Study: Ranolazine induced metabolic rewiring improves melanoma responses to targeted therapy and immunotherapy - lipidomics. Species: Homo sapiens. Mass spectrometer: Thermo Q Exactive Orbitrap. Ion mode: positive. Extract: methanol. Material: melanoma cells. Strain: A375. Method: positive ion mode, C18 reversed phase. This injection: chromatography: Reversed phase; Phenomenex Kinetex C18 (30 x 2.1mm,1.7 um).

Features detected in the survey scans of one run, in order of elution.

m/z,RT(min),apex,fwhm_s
131.118,2.36,4.3e4,14
385.295,2.38,1.8e5,5
728.509,2.38,1.3e5,4
311.258,2.38,8.8e4,9
373.234,2.38,7.0e4,66
388.270,2.38,6.6e4,10
135.084,2.38,5.0e4,10
369.337,2.40,2.9e5,5
385.274,2.40,2.3e5,11
437.436,2.40,1.7e5,14
900.561,2.40,1.7e5,6
623.504,2.40,1.7e5,6
321.315,2.40,1.5e5,5
387.250,2.40,4.4e4,8
808.513,2.42,2.5e5,4
676.491,2.42,2.1e5,8
881.516,2.42,1.9e5,4
748.549,2.42,1.6e5,19
415.244,2.42,7.9e4,55
132.143,2.42,7.1e4,22
187.144,2.42,7.1e4,134
359.218,2.42,6.5e4,17
495.490,2.42,5.7e4,8
798.560,2.42,5.2e4,6
444.296,2.42,4.4e4,8
777.584,2.44,2.4e5,12
834.528,2.44,2.3e5,5
1384.833,2.44,1.5e5,5
774.565,2.44,1.0e5,17
337.274,2.44,7.7e4,15
748.513,2.46,3.1e5,6
563.503,2.46,1.8e5,8
523.471,2.46,1.8e5,6
669.447,2.46,1.3e5,9
636.498,2.46,1.2e5,11
883.533,2.46,9.4e4,9
734.533,2.46,9.2e4,8
273.168,2.46,4.6e4,8
413.363,2.46,4.6e4,5
613.519,2.49,2.7e5,5
736.511,2.49,2.3e5,9
774.529,2.49,2.3e5,5
417.260,2.49,1.2e5,69
828.557,2.49,1.2e5,8
477.369,2.49,5.4e4,10
784.511,2.51,3.0e5,6
690.507,2.51,3.0e5,6
750.566,2.51,2.7e5,15
700.486,2.51,1.5e5,6
792.577,2.51,1.3e5,6
916.594,2.51,1.3e5,14
419.276,2.51,6.4e4,56
462.307,2.51,5.3e4,10
545.344,2.51,4.8e4,15
702.509,2.53,2.7e5,9
776.232,2.53,1.3e5,6
623.572,2.53,9.4e4,18
519.328,2.53,9.4e4,52
477.318,2.53,7.2e4,48
221.117,2.53,5.5e4,9
487.266,2.53,5.5e4,46
139.095,2.53,5.4e4,27
418.279,2.53,4.7e4,18
531.293,2.53,4.2e4,9
519.368,2.55,2.7e5,10
726.532,2.55,2.5e5,8
413.326,2.55,1.4e5,8
663.366,2.55,1.3e5,9
433.331,2.55,1.1e5,9
533.344,2.55,1.1e5,53
405.260,2.55,8.1e4,68
607.380,2.55,6.9e4,11
559.361,2.55,6.2e4,39
595.381,2.55,5.8e4,18
173.117,2.55,4.9e4,14
913.579,2.57,2.4e5,6
821.636,2.57,1.7e5,4
868.590,2.57,1.6e5,8
615.535,2.57,1.4e5,8
726.503,2.57,1.3e5,9
641.551,2.57,7.5e4,6
503.333,2.57,6.3e4,51
605.366,2.57,6.3e4,48
591.351,2.57,6.2e4,48
461.250,2.57,4.3e4,12
340.358,2.59,2.5e5,4
479.483,2.59,1.3e5,14
461.286,2.59,1.2e5,68
432.260,2.59,6.2e4,30
918.606,2.59,5.9e4,8
1283.830,2.59,5.8e4,6
723.487,2.61,3.1e5,5
579.535,2.61,3.0e5,4
429.373,2.61,2.8e5,5
219.174,2.61,1.9e5,5
617.550,2.61,1.4e5,9
537.536,2.61,9.5e4,8
662.511,2.61,9.4e4,11
647.421,2.61,8.6e4,10
894.605,2.61,7.3e4,9
